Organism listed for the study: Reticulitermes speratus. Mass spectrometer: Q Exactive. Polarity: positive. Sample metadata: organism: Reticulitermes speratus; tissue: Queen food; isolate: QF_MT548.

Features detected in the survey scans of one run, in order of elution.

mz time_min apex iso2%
717.5918 33.40 2.7e4 -
318.1914 33.40 2.3e4 -
360.9907 33.44 6.5e4 -
907.5143 33.44 4.7e4 -
585.3560 33.44 3.7e4 -
718.5295 33.44 2.9e4 -
281.1656 33.44 2.4e4 -
533.3408 33.44 2.4e4 -
890.5288 33.48 1.1e5 -
874.5550 33.48 7.6e4 -
547.3998 33.48 7.4e4 -
906.5029 33.48 4.4e4 -
624.2369 33.48 4.1e4 -
884.5109 33.48 4.1e4 -
336.2380 33.48 3.8e4 -
287.2004 33.48 2.4e4 -
810.5996 33.51 4.7e4 -
321.1668 33.51 2.3e4 -
768.5500 33.54 4.5e4 -
265.2161 33.54 2.3e4 -
596.1689 33.57 4.6e4 -
694.6340 33.57 3.4e4 -
597.1698 33.57 3.0e4 -
424.4150 33.63 8.0e4 -
381.8402 33.63 4.1e4 -
748.5763 33.63 3.3e4 -
526.4318 33.63 2.7e4 -
287.1689 33.67 3.2e4 -
776.4607 33.69 3.7e4 -
760.4868 33.69 2.4e4 -
390.8558 33.69 2.3e4 -
754.4788 33.72 9.1e4 -
738.5048 33.72 8.9e4 -
742.4781 33.72 5.5e4 -
726.5048 33.72 5.5e4 -
288.9189 33.72 3.2e4 -
344.8586 33.72 2.6e4 -
764.4610 33.75 2.4e4 -
314.3414 33.77 9.3e4 -
751.5733 33.77 9.1e4 -
379.0137 33.80 1.1e5 -
767.5449 33.83 1.3e5 -
766.5384 33.87 9.9e4 -
772.5856 33.87 9.8e4 -
304.1851 33.87 8.3e4 -
534.5975 33.87 2.9e4 -
424.4514 33.98 3.4e4 -
379.2491 34.01 3.4e4 -
870.4647 34.03 6.0e4 -
854.4889 34.03 3.3e4 -
886.4378 34.06 5.5e4 -
305.2324 34.06 4.4e4 -
423.7767 34.06 3.1e4 -
301.2014 34.06 2.3e4 -
518.4936 34.08 1.3e5 -
734.5700 34.08 9.6e4 -
574.4597 34.08 6.9e4 -
732.6101 34.08 2.7e4 -
299.9104 34.08 2.5e4 -
304.2769 34.11 5.2e4 -
304.2818 34.11 4.0e4 -
305.2689 34.11 3.9e4 -
287.2005 34.11 2.9e4 -
378.9780 34.15 6.4e4 -
453.8087 34.15 4.2e4 -
260.1491 34.15 2.3e4 -
420.8039 34.18 5.1e4 -
352.8159 34.18 4.9e4 -
704.5232 34.18 4.7e4 -
1194.8188 34.22 6.0e4 -
291.8635 34.22 3.3e4 -
378.9005 34.25 2.7e4 -
510.7837 34.25 2.6e4 -
671.5490 34.28 9.5e4 -
478.8358 34.28 4.4e4 -
478.1787 34.28 2.4e4 -
604.5511 34.28 2.3e4 -
764.5457 34.31 6.8e4 -
625.4809 34.31 5.6e4 -
522.5973 34.31 5.0e4 -
708.5778 34.31 3.1e4 -
462.8618 34.31 3.1e4 -
748.5704 34.31 2.9e4 -
810.6020 34.34 5.6e4 -
424.4516 34.34 3.1e4 -
798.5417 34.36 1.3e5 -
782.5678 34.36 8.6e4 -
866.5284 34.36 3.0e4 -
697.2274 34.36 2.5e4 -
604.4709 34.39 4.7e4 -
233.1535 34.39 2.5e4 -
379.0136 34.43 9.7e4 -
378.9778 34.43 4.8e4 -
494.8099 34.43 4.6e4 -
730.5382 34.43 4.5e4 -
260.8976 34.43 3.3e4 -
354.8159 34.43 2.9e4 -
756.5521 34.43 2.9e4 -
360.9909 34.46 6.3e4 -
388.8561 34.46 5.9e4 -
